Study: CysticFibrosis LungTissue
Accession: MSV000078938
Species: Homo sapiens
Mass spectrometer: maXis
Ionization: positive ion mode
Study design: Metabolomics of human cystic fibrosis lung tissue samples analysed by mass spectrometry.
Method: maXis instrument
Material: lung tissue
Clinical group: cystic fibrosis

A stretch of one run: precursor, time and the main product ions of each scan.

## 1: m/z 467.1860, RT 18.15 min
• 189.0419	11
• 233.0650	12
• 251.0846	7
• 277.0932	7
• 312.8199	7
• 332.8711	8
• 365.1381	8
• 369.8888	10
• 386.7832	6
• 408.8124	6
• 409.1810	9
• 413.1735	6
• 416.5061	7
• 426.3338	6
• 445.8083	7
• 446.4507	6
• 464.4742	6
• 467.1856	100

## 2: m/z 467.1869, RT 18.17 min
• 163.0246	6
• 189.0405	8
• 207.0499	6
• 233.0690	20
• 251.0807	9
• 265.0981	6
• 277.0959	9
• 321.1224	9
• 322.1364	6
• 350.8872	6
• 359.8725	9
• 397.8525	7
• 399.8418	6
• 403.0485	6
• 418.2690	6
• 428.8467	6
• 446.8443	6
• 467.1860	100

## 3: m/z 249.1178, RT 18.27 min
• 139.0514	4
• 145.0156	11
• 161.0647	5
• 163.0272	11
• 163.9608	3
• 164.9204	4
• 174.0751	4
• 182.9389	3
• 183.0787	9
• 189.0435	14
• 191.9374	5
• 194.9053	4
• 200.9456	4
• 205.0924	5
• 207.0525	7
• 227.1030	6
• 233.0697	14
• 249.1173	100

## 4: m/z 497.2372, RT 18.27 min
• 143.1094	8
• 157.0612	9
• 360.8613	8
• 369.8687	7
• 388.3445	7
• 390.3531	9
• 394.9308	6
• 403.8906	7
• 413.8685	6
• 415.4028	6
• 431.1260	10
• 434.2433	6
• 445.1910	6
• 484.9180	6
• 490.8949	6
• 494.2594	8
• 494.5799	7
• 497.2355	100

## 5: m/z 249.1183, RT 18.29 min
• 126.0439	3
• 139.0507	3
• 145.0187	5
• 158.9248	3
• 161.0666	5
• 163.0298	3
• 176.0890	3
• 182.9329	3
• 183.0762	5
• 189.0444	11
• 205.0820	3
• 207.0552	5
• 212.9249	3
• 215.0549	3
• 227.1015	6
• 228.0293	3
• 233.0681	7
• 249.1184	100

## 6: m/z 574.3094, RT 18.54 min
• 102.0560	5
• 118.0850	7
• 183.1152	12
• 184.0999	7
• 201.1240	100
• 202.1271	9
• 203.1305	6
• 211.1041	6
• 217.1562	5
• 225.1250	6
• 229.1198	17
• 269.1267	5
• 358.1608	15
• 359.1693	6
• 457.2281	17
• 458.2315	9
• 572.2842	7
• 574.3108	10

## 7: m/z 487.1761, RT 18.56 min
• 350.8745	23
• 368.8788	11
• 374.8090	10
• 386.9023	13
• 392.8310	17
• 410.8404	22
• 411.8425	10
• 412.8533	12
• 428.8560	30
• 429.1699	39
• 429.8542	13
• 430.8398	10
• 446.8588	61
• 447.8683	10
• 449.8369	10
• 464.8725	25
• 465.8725	14
• 487.1719	100

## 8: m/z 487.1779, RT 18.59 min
• 191.0407	9
• 314.8539	13
• 333.8831	8
• 350.8753	10
• 374.8222	9
• 376.8174	9
• 392.8287	20
• 410.8490	9
• 428.8520	30
• 429.1693	81
• 430.1740	21
• 432.1779	8
• 446.8611	29
• 447.8726	9
• 448.8658	8
• 464.8764	37
• 482.8928	8
• 487.1765	100

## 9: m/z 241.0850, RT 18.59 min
• 115.0027	8
• 139.0537	24
• 145.0202	9
• 146.0439	9
• 152.0666	6
• 156.9672	5
• 159.0409	12
• 161.0649	19
• 168.0549	16
• 181.0634	9
• 190.0663	19
• 194.9544	6
• 199.9325	5
• 203.0777	20
• 212.0777	38
• 216.9478	7
• 218.0827	9
• 241.0831	100

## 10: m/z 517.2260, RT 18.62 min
• 198.1205	6
• 201.1281	10
• 370.7984	7
• 383.2127	6
• 383.4579	6
• 426.8131	6
• 429.4335	6
• 431.8992	7
• 442.8316	8
• 446.9538	6
• 447.4835	6
• 464.1730	7
• 467.3352	8
• 483.3554	6
• 489.2479	6
• 510.5030	6
• 514.2247	6
• 517.2233	100

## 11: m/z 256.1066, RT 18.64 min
• 139.0507	10
• 145.0153	8
• 183.0782	13
• 194.9089	10
• 205.0938	16
• 207.0512	11
• 213.9199	8
• 214.9188	9
• 216.9420	19
• 227.1011	10
• 230.9311	19
• 232.9255	9
• 234.9497	37
• 235.9489	12
• 236.9453	9
• 239.9392	11
• 252.9592	10
• 256.1089	100

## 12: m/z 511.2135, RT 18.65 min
• 159.0350	13
• 207.0561	11
• 217.0786	11
• 230.1566	10
• 233.0696	13
• 235.1054	12
• 309.1279	15
• 361.7853	10
• 384.8539	9
• 409.1660	10
• 415.4962	10
• 417.4925	11
• 453.7687	10
• 463.1808	15
• 474.8293	11
• 503.8910	11
• 509.1585	33
• 511.2108	100

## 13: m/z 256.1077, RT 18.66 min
• 139.0502	11
• 158.9285	8
• 161.0663	15
• 174.0678	8
• 176.9013	7
• 183.0808	12
• 203.0782	7
• 205.0928	18
• 212.0812	9
• 216.9359	9
• 216.9469	8
• 218.1052	7
• 225.0895	7
• 230.9330	8
• 232.9346	9
• 234.9519	38
• 251.0798	7
• 256.1081	100

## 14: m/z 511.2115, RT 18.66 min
• 233.0684	12
• 251.0672	6
• 251.0934	9
• 259.1067	6
• 277.0921	7
• 348.1452	10
• 362.7959	7
• 379.1989	6
• 386.8380	6
• 409.1740	7
• 438.7905	6
• 442.7911	6
• 449.4300	6
• 454.2435	8
• 482.0277	6
• 483.8466	7
• 509.1455	14
• 511.2113	100

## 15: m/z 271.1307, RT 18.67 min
• 152.0400	5
• 158.9260	5
• 161.0647	6
• 163.0312	7
• 185.1111	6
• 207.0583	6
• 214.9186	5
• 221.9236	7
• 226.9767	5
• 232.0801	5
• 232.9414	6
• 233.0712	17
• 233.8908	7
• 244.9387	6
• 249.1176	9
• 251.0752	6
• 260.9247	8
• 271.1300	100

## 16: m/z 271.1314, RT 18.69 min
• 126.0392	4
• 145.0198	7
• 161.0685	5
• 183.0800	8
• 189.0463	9
• 191.9431	6
• 205.0973	5
• 207.0520	4
• 218.1015	5
• 227.1028	5
• 231.0502	6
• 233.0720	16
• 259.0811	4
• 260.9101	5
• 261.9145	6
• 263.1118	4
• 263.9229	4
• 271.1307	100

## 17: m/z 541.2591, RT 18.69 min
• 195.1157	6
• 332.8647	9
• 350.1461	8
• 392.8372	7
• 410.8451	8
• 424.9881	6
• 428.8565	10
• 429.8512	7
• 430.0774	6
• 438.9876	7
• 446.8691	16
• 463.8014	8
• 464.8762	19
• 465.8669	8
• 482.8847	7
• 498.5035	7
• 498.5629	6
• 541.2646	100

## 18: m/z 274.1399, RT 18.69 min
• 158.9274	10
• 163.0602	12
• 180.9486	11
• 186.9231	10
• 198.9302	40
• 207.0557	10
• 214.9156	10
• 216.9410	66
• 230.9372	13
• 234.9510	100
• 235.9529	25
• 239.9489	10
• 252.9619	32
• 257.9694	42
• 261.9199	12
• 271.1306	15
• 272.1357	18
• 274.1394	73

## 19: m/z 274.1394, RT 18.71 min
• 180.9483	14
• 182.9397	6
• 189.0394	6
• 198.9315	7
• 200.9263	6
• 216.9409	34
• 234.9517	100
• 235.9496	6
• 236.0217	5
• 239.9188	5
• 239.9432	6
• 252.9617	28
• 257.9671	39
• 258.9286	9
• 260.9209	8
• 271.1255	10
• 272.1346	42
• 274.1414	36

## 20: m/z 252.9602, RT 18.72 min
• 161.0674	18
• 164.9231	15
• 183.0781	13
• 185.9286	14
• 196.0834	14
• 198.9300	33
• 199.9317	15
• 205.0926	14
• 214.9179	14
• 216.9395	32
• 218.9430	20
• 230.9375	26
• 232.9286	16
• 233.0672	15
• 234.9508	100
• 236.9551	14
• 240.9320	13
• 252.9616	29

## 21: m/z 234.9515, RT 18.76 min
• 140.9188	9
• 146.9184	9
• 158.9257	9
• 173.9324	10
• 174.9829	11
• 180.9213	12
• 191.9396	22
• 192.9554	12
• 193.9468	10
• 198.9272	40
• 200.9450	14
• 209.9559	11
• 213.9370	11
• 216.9424	23
• 217.9486	10
• 231.9468	16
• 232.9254	10
• 234.9530	100

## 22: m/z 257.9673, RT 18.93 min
• 133.9771	10
• 158.9280	11
• 161.0310	11
• 162.9161	10
• 198.9287	40
• 199.9290	10
• 203.9161	12
• 212.9198	10
• 216.9403	31
• 218.9454	15
• 232.9258	10
• 234.9076	11
• 234.9512	100
• 235.9492	24
• 236.9507	17
• 248.9402	15
• 252.9684	27
• 257.9633	11

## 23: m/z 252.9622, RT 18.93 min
• 158.9268	22
• 163.9598	10
• 191.9344	16
• 198.9308	32
• 200.9328	9
• 206.9052	9
• 209.9393	15
• 210.9802	11
• 214.9187	13
• 216.9433	42
• 226.9393	11
• 230.9229	14
• 232.0848	9
• 232.9324	10
• 234.9502	100
• 236.9483	17
• 248.9406	15
• 252.9640	31

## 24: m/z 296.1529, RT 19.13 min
• 158.9304	9
• 188.9199	7
• 214.9131	11
• 232.9276	26
• 239.9650	7
• 248.9307	11
• 249.8995	12
• 250.9383	7
• 252.2180	7
• 258.9114	9
• 260.9162	11
• 268.0407	8
• 269.9082	7
• 272.9322	8
• 275.0615	8
• 280.9087	16
• 291.9242	9
• 296.1512	100

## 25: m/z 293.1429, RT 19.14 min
• 161.0684	12
• 174.0711	21
• 183.0797	11
• 202.9436	11
• 205.0904	18
• 232.9277	16
• 233.0632	15
• 233.9057	11
• 243.0082	11
• 256.7757	11
• 262.9194	15
• 269.9141	17
• 271.1385	11
• 274.2608	11
• 276.9158	18
• 277.0921	24
• 279.9332	11
• 293.1439	100

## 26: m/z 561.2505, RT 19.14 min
• 201.1263	7
• 322.8739	6
• 429.8381	8
• 445.8480	6
• 452.5031	10
• 480.1141	8
• 501.4442	11
• 506.1291	9
• 508.7891	9
• 521.7950	5
• 523.7936	6
• 528.8087	8
• 529.4260	10
• 531.8075	8
• 539.4733	8
• 561.2510	100

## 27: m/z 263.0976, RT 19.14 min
• 132.0402	24
• 134.9453	15
• 146.0431	24
• 146.1435	10
• 152.9522	14
• 159.0468	16
• 161.0648	25
• 166.9657	11
• 168.0534	19
• 183.0796	16
• 189.0462	18
• 196.9222	13
• 205.0904	15
• 216.9390	13
• 225.0902	14
• 234.0965	22
• 244.9338	13
• 263.0989	100

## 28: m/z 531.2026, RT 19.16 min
• 302.8402	6
• 350.9278	6
• 357.0323	6
• 359.7875	6
• 369.3764	6
• 455.1896	7
• 458.5244	6
• 470.7421	7
• 473.1997	33
• 474.2086	10
• 474.8184	8
• 475.8339	8
• 480.3103	7
• 492.8382	8
• 493.8388	7
• 506.8126	7
• 515.8050	6
• 531.2001	100

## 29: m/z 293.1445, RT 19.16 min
• 172.0311	5
• 189.0441	7
• 196.0866	5
• 205.0928	9
• 211.0497	4
• 212.9138	5
• 214.9144	6
• 230.9397	5
• 233.0683	19
• 258.9627	5
• 269.9222	5
• 271.1274	7
• 272.1352	5
• 274.1325	5
• 280.9421	5
• 290.8858	5
• 291.1052	5
• 293.1463	100

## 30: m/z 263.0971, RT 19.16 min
• 126.0460	12
• 134.9869	8
• 135.0493	7
• 139.0502	13
• 146.0420	20
• 161.0653	10
• 181.0587	11
• 212.0830	20
• 220.9259	8
• 222.9371	7
• 233.0691	9
• 234.0999	12
• 234.9600	9
• 239.9338	8
• 239.9743	7
• 240.0918	15
• 261.1280	11
• 263.0970	100

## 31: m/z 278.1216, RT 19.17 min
• 139.0532	13
• 146.0437	22
• 170.9621	11
• 180.9469	27
• 198.9299	41
• 212.9150	11
• 216.9430	61
• 217.9412	10
• 218.9409	11
• 234.9507	100
• 235.9504	27
• 236.9476	32
• 237.9728	10
• 252.9637	24
• 256.1118	12
• 257.9702	15
• 275.9797	13
• 278.1207	86

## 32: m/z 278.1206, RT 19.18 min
• 161.0652	11
• 168.0557	23
• 180.9503	22
• 183.0781	12
• 189.0406	14
• 198.9292	32
• 212.9196	14
• 216.9430	29
• 218.9352	15
• 234.9524	92
• 235.9536	20
• 236.9522	19
• 243.0516	10
• 252.9610	25
• 253.9716	10
• 257.9672	24
• 276.0809	10
• 278.1202	100

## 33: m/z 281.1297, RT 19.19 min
• 133.0237	32
• 146.0546	26
• 162.8604	30
• 196.0305	24
• 203.0796	25
• 221.9420	24
• 230.9294	34
• 234.8920	39
• 241.9896	25
• 242.9079	35
• 243.8985	44
• 250.9284	24
• 260.9165	100
• 267.9106	24
• 269.9196	77
• 273.9120	24
• 279.1273	62
• 281.1321	69

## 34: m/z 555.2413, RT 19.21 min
• 224.1100	6
• 240.1444	5
• 277.0942	7
• 301.9654	6
• 327.1437	5
• 334.3207	6
• 357.0284	6
• 391.1535	5
• 449.3451	6
• 468.1788	7
• 475.8543	5
• 489.8118	6
• 491.1239	6
• 516.8152	5
• 526.1328	6
• 542.2427	8
• 553.1777	13
• 555.2371	100

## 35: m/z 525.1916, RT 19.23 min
• 129.1022	6
• 215.0592	6
• 233.0695	8
• 247.0884	12
• 332.8686	7
• 382.3192	6
• 423.1674	6
• 428.8493	7
• 446.8650	6
• 449.0002	7
• 455.3501	6
• 455.4561	6
• 467.1906	9
• 476.1412	6
• 483.8159	7
• 485.1200	6
• 504.8199	6
• 525.1871	100

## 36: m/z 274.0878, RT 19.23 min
• 124.0814	8
• 170.9248	9
• 180.9434	10
• 198.9294	28
• 199.9292	8
• 214.9166	9
• 216.9430	54
• 217.9462	8
• 230.9333	14
• 232.9299	15
• 234.9524	100
• 235.9518	11
• 236.9557	9
• 250.9384	10
• 252.9640	18
• 257.9679	46
• 260.0839	10
• 274.0858	32

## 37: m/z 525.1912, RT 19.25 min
• 177.0451	19
• 203.0606	12
• 221.0725	12
• 233.0699	10
• 321.1242	11
• 365.1528	11
• 378.8488	9
• 392.8240	10
• 409.1960	11
• 422.2275	9
• 428.8441	9
• 430.3633	9
• 467.1826	23
• 467.7935	10
• 474.8332	14
• 481.1987	16
• 498.1160	9
• 525.1926	100

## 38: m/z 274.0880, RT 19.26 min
• 134.9372	9
• 198.9308	30
• 214.8656	6
• 214.9175	9
• 216.9408	44
• 221.9302	7
• 224.8973	8
• 230.9274	7
• 232.9354	8
• 234.9516	100
• 235.9544	10
• 250.9408	6
• 251.0834	6
• 252.9643	27
• 253.9165	12
• 257.9656	38
• 260.9179	7
• 274.0878	25

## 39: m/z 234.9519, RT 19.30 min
• 158.9315	11
• 164.9243	17
• 166.9347	15
• 180.9172	13
• 184.9424	12
• 185.9041	19
• 191.9440	17
• 194.9079	12
• 195.9125	12
• 198.9267	33
• 200.9495	26
• 201.9604	12
• 209.9555	14
• 212.9197	13
• 213.9356	13
• 216.9411	31
• 222.9436	15
• 234.9517	100

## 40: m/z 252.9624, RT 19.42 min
• 133.9108	12
• 163.9625	21
• 182.9073	9
• 185.9047	17
• 198.9288	36
• 200.9379	13
• 201.9458	8
• 210.9427	9
• 213.9184	9
• 216.9394	32
• 217.9473	8
• 221.9179	8
• 230.9305	28
• 232.9627	9
• 234.9504	100
• 235.9512	13
• 236.9473	17
• 244.1064	9

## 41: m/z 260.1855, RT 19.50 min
• 133.9768	17
• 144.0969	13
• 162.9235	12
• 175.0901	14
• 194.9056	13
• 198.9333	30
• 200.9264	15
• 201.1149	21
• 208.9307	11
• 212.9236	31
• 216.9403	37
• 230.9310	15
• 234.9532	62
• 235.9494	17
• 236.9499	23
• 244.9370	13
• 248.9436	13
• 260.1844	100

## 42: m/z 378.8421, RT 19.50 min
• 130.0616	18
• 230.0597	11
• 305.1101	10
• 311.1314	10
• 318.8859	12
• 324.2013	8
• 324.8675	10
• 325.0838	9
• 330.3929	9
• 336.8864	13
• 341.7662	10
• 349.8703	10
• 354.0328	9
• 358.0505	9
• 363.1908	9
• 373.1299	9
• 376.3762	9
• 378.8388	100

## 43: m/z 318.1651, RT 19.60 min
• 156.9623	6
• 192.8781	6
• 222.9003	7
• 232.9297	12
• 234.8675	7
• 249.8989	6
• 253.0933	6
• 260.9081	10
• 267.8948	7
• 269.9163	10
• 276.2299	7
• 283.2460	7
• 283.7514	7
• 290.9083	7
• 296.1480	7
• 308.8795	7
• 309.2605	7
• 318.1642	100

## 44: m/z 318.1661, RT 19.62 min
• 199.9608	5
• 218.0912	3
• 222.8889	5
• 232.9330	5
• 236.8766	3
• 239.9372	4
• 241.9368	5
• 247.0569	4
• 251.8970	5
• 258.9024	4
• 260.9045	4
• 269.9207	5
• 272.8849	5
• 274.9210	5
• 279.9132	4
• 283.2560	4
• 294.9074	4
• 318.1664	100

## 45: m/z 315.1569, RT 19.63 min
• 144.0742	9
• 161.0663	10
• 175.0606	12
• 200.9658	11
• 218.0958	14
• 257.9079	10
• 268.8973	9
• 276.9051	10
• 279.2782	9
• 290.8886	9
• 291.0518	9
• 293.1454	9
• 294.9195	25
• 296.9204	10
• 299.9098	15
• 312.0533	9
• 312.9238	9
• 315.1572	100

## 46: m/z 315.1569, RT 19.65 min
• 92.0074	8
• 174.0056	8
• 183.0821	13
• 189.0492	10
• 196.0869	17
• 233.0761	10
• 249.1187	10
• 267.9172	11
• 271.1316	8
• 276.9068	12
• 284.1504	8
• 292.2608	9
• 292.9039	8
• 293.1444	34
• 294.9232	15
• 295.9130	8
• 312.9295	8
• 315.1594	100

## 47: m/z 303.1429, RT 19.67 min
• 132.1058	4
• 161.0614	5
• 177.0426	5
• 210.9227	5
• 242.0454	5
• 245.8979	6
• 261.9286	4
• 263.9033	16
• 275.1309	5
• 276.2235	6
• 277.9312	5
• 281.9231	9
• 288.9225	5
• 290.9069	5
• 291.9061	6
• 298.9020	5
• 301.1396	6
• 303.1438	100

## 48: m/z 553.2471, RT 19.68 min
• 148.0587	6
• 185.1704	4
• 267.1595	5
• 425.2416	4
• 437.2349	15
• 487.8101	5
• 488.7610	5
• 493.4798	4
• 495.2373	27
• 496.2379	12
• 498.0128	4
• 506.9079	5
• 520.5662	5
• 528.5941	5
• 531.7986	4
• 545.4562	4
• 550.7775	5
• 553.2460	100

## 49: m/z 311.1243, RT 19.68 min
• 120.0826	7
• 145.0124	10
• 178.8912	7
• 189.0477	6
• 214.9013	6
• 247.0937	7
• 251.0761	6
• 258.8924	8
• 268.9283	12
• 269.9241	16
• 276.9050	12
• 286.9321	10
• 290.8856	9
• 294.9259	7
• 299.8985	12
• 306.8988	6
• 306.9889	7
• 311.1241	100

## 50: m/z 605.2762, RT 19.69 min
• 104.0548	6
• 348.0771	7
• 387.6711	7
• 401.9273	7
• 417.3178	7
• 439.6503	7
• 455.1420	7
• 458.0776	7
• 464.3369	8
• 466.0685	7
• 466.5029	7
• 466.7992	6
• 509.7364	8
• 513.1265	7
• 525.4493	7
• 548.7224	6
• 566.8082	13
• 605.2729	100

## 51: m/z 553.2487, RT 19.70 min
• 129.1081	2
• 148.0570	4
• 261.1494	2
• 341.1023	2
• 397.9940	2
• 420.9638	2
• 437.2338	7
• 442.8022	2
• 445.5216	2
• 451.2025	2
• 471.1250	2
• 480.1481	2
• 495.2373	33
• 496.2423	7
• 497.2570	6
• 530.1481	2
• 550.6491	2
• 553.2456	100

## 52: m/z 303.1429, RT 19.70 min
• 132.0301	5
• 146.0443	4
• 168.0538	4
• 177.1136	5
• 185.0645	4
• 218.1114	4
• 227.0983	6
• 227.8833	5
• 245.8997	5
• 251.9019	4
• 254.9137	5
• 257.9170	4
• 263.8985	7
• 264.9018	7
• 267.9262	4
• 272.9186	5
• 301.1334	8
• 303.1420	100

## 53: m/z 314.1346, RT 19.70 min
• 189.0423	9
• 208.0475	12
• 230.9246	7
• 239.0858	8
• 245.8892	7
• 260.8660	7
• 271.1249	11
• 276.9101	12
• 277.0981	9
• 291.8999	8
• 294.3404	7
• 294.9187	25
• 296.9130	7
• 299.1248	8
• 308.9069	12
• 311.1236	11
• 312.1248	14
• 314.1315	100

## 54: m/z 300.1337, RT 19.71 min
• 137.0386	7
• 146.0415	13
• 152.0603	9
• 155.0437	10
• 168.0544	13
• 183.0797	11
• 189.0444	7
• 194.9115	7
• 196.0881	10
• 205.0866	11
• 212.9267	7
• 230.9359	7
• 233.0680	8
• 234.9302	7
• 257.9010	8
• 266.9522	8
• 296.9247	6
• 300.1335	100

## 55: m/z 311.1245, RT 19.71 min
• 80.0216	6
• 189.0400	11
• 221.0788	7
• 233.0632	8
• 251.0782	9
• 258.8877	9
• 272.9131	7
• 276.9037	12
• 277.9083	6
• 286.9272	12
• 288.8846	9
• 290.8968	8
• 292.9028	8
• 294.9174	22
• 301.8958	7
• 305.9405	7
• 308.9046	7
• 311.1248	100

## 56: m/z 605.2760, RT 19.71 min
• 110.0712	6
• 141.0285	5
• 167.0810	6
• 185.0528	6
• 343.1545	9
• 446.9495	5
• 474.2042	7
• 479.7386	6
• 488.7774	6
• 522.7686	5
• 527.3027	5
• 527.4963	5
• 552.9188	5
• 566.8007	7
• 585.1318	5
• 599.6582	7
• 602.2607	9
• 605.2744	100

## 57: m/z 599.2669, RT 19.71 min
• 223.9311	8
• 288.9184	11
• 300.1848	8
• 402.8596	8
• 408.1442	8
• 446.7688	12
• 494.1281	10
• 505.1089	7
• 512.0989	8
• 523.3280	7
• 533.2104	7
• 533.4354	8
• 535.7659	9
• 543.2052	8
• 564.7785	12
• 597.2153	13
• 597.3226	7
• 599.2635	100

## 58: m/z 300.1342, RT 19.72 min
• 137.0316	8
• 145.0202	7
• 146.0414	14
• 159.0495	7
• 161.0686	8
• 183.0791	11
• 194.9078	6
• 205.0920	10
• 227.1029	10
• 233.0697	8
• 248.9355	9
• 249.1146	6
• 258.9279	7
• 276.9151	7
• 276.9398	6
• 277.0980	10
• 284.9175	6
• 300.1331	100

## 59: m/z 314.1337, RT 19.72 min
• 174.8952	10
• 196.0828	15
• 197.0779	8
• 205.1041	9
• 224.9407	10
• 230.9317	8
• 233.0629	13
• 266.9442	10
• 276.9090	26
• 281.9123	9
• 284.0825	8
• 294.9155	16
• 295.9140	10
• 297.9086	9
• 300.9084	9
• 311.1226	12
• 312.1317	34
• 314.1332	100

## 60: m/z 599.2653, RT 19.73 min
• 130.0477	10
• 156.0815	9
• 233.0607	12
• 383.2008	10
• 385.7229	9
• 415.1343	9
• 427.7580	10
• 439.4281	9
• 454.3774	8
• 491.2170	8
• 495.2023	8
• 507.1212	9
• 519.1684	9
• 555.1038	10
• 566.9187	9
• 597.2010	19
• 597.2189	22
• 599.2621	100

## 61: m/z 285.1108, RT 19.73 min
• 103.0389	8
• 146.0415	21
• 159.0463	9
• 161.0649	12
• 174.0748	9
• 181.0603	12
• 183.0827	10
• 203.0683	8
• 205.0899	9
• 225.0884	22
• 234.0909	12
• 244.9293	11
• 251.0921	7
• 251.9042	12
• 260.9078	7
• 261.9121	8
• 283.1244	24
• 285.1094	100

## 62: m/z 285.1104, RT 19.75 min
• 115.0076	10
• 137.0375	12
• 139.0521	19
• 146.0417	35
• 155.0459	15
• 159.0468	18
• 168.0537	27
• 177.0408	11
• 181.0616	18
• 183.0821	14
• 224.9029	11
• 233.0683	15
• 233.9011	14
• 251.9042	11
• 260.9152	11
• 269.9207	12
• 283.1230	13
• 285.1097	100

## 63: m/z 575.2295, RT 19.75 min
• 166.0751	4
• 290.9021	4
• 363.1244	4
• 422.7646	5
• 428.8610	6
• 431.1656	4
• 447.8200	5
• 460.0786	5
• 460.7142	4
• 461.7774	4
• 497.9051	4
• 501.1222	5
• 504.7828	4
• 517.2219	26
• 518.2250	14
• 539.2091	5
• 561.3056	8
• 575.2273	100

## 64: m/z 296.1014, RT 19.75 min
• 140.9176	6
• 145.0162	8
• 177.0448	8
• 203.9102	7
• 207.0464	8
• 212.0613	6
• 214.9116	12
• 221.0741	7
• 232.9271	13
• 233.0642	7
• 250.9379	7
• 251.9051	7
• 258.9612	9
• 268.0793	6
• 270.9351	9
• 281.0702	6
• 291.1124	7
• 296.1019	100

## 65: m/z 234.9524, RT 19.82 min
• 116.9314	12
• 125.9366	11
• 140.9144	11
• 158.9257	14
• 168.9268	8
• 173.9263	12
• 180.9197	9
• 184.9475	9
• 191.9381	17
• 193.9486	18
• 196.9296	10
• 198.9297	36
• 200.9416	11
• 201.9451	12
• 216.9393	22
• 222.9361	10
• 223.9228	11
• 234.9517	100

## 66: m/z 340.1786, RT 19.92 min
• 131.0863	9
• 254.1002	9
• 268.9244	9
• 282.9190	9
• 290.9023	18
• 296.9181	14
• 299.8995	12
• 300.9002	9
• 301.9064	9
• 302.8851	12
• 306.3759	15
• 306.9120	11
• 311.8589	9
• 314.9093	10
• 322.9000	11
• 328.8716	12
• 329.8863	9
• 340.1818	100

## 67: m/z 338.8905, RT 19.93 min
• 130.0662	57
• 187.0363	45
• 239.9311	46
• 245.8896	53
• 263.8853	65
• 276.9098	52
• 290.9010	76
• 294.9198	51
• 296.9203	53
• 299.9063	47
• 305.7539	44
• 308.9104	46
• 310.8885	50
• 313.9431	85
• 322.8893	49
• 325.8972	47
• 336.9103	43
• 337.1689	100

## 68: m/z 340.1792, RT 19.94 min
• 230.9310	6
• 269.9188	15
• 284.9314	6
• 286.9250	7
• 288.9289	6
• 290.8958	10
• 296.9113	8
• 299.9020	8
• 300.8962	6
• 308.8988	8
• 314.9190	10
• 316.1617	8
• 318.8777	6
• 319.9333	8
• 329.8879	9
• 331.8884	6
• 337.6622	6
• 340.1792	100

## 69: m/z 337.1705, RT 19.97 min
• 233.0666	17
• 258.8942	30
• 260.8886	15
• 276.9104	52
• 278.9039	18
• 288.9007	15
• 294.9148	75
• 295.9223	20
• 296.9214	15
• 297.9003	17
• 300.6949	13
• 303.1150	13
• 307.9051	13
• 308.9093	20
• 312.9307	22
• 315.1530	22
• 317.9367	25
• 337.1731	100

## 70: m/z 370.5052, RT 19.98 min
• 189.0440	14
• 251.0861	8
• 277.0926	8
• 298.1285	9
• 309.3161	8
• 321.1044	12
• 321.8843	9
• 330.0192	8
• 336.8774	18
• 346.8534	12
• 348.1592	100
• 348.6647	28
• 349.1624	20
• 350.8639	9
• 354.8866	21
• 355.8917	14
• 358.0429	9
• 358.2010	8

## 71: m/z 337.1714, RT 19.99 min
• 196.0915	16
• 218.1003	12
• 233.0700	14
• 258.8960	16
• 263.8803	15
• 276.9046	47
• 277.1012	14
• 278.9047	13
• 290.9013	14
• 294.9206	51
• 295.9035	17
• 296.9116	18
• 299.9222	18
• 308.9050	16
• 312.9211	22
• 315.1531	21
• 317.9326	28
• 337.1719	100

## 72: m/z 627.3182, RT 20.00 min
• 365.6975	5
• 507.7128	6
• 512.7744	3
• 523.5358	5
• 525.3069	6
• 537.2811	5
• 544.1510	5
• 550.1594	5
• 550.7803	4
• 554.8108	4
• 564.4177	6
• 566.8028	4
• 566.9664	5
• 569.3038	12
• 570.2933	3
• 625.3331	4
• 627.3204	100

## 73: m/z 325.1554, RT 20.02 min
• 197.9167	6
• 216.8951	9
• 230.9143	6
• 233.9605	6
• 234.9110	6
• 252.9132	7
• 263.8973	11
• 278.9652	6
• 281.8958	8
• 282.9031	6
• 286.9215	14
• 288.9055	6
• 290.9044	15
• 295.1227	6
• 299.9028	15
• 302.9052	8
• 308.9182	9
• 325.1544	100

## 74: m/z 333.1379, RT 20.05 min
• 233.0718	7
• 258.8907	11
• 276.9049	17
• 277.0898	15
• 290.8961	9
• 291.8999	7
• 294.9194	19
• 299.9116	9
• 303.1136	10
• 303.9165	7
• 306.9150	6
• 311.9089	6
• 312.8769	8
• 312.9295	20
• 317.9273	12
• 318.9081	7
• 319.2337	6
• 333.1361	100
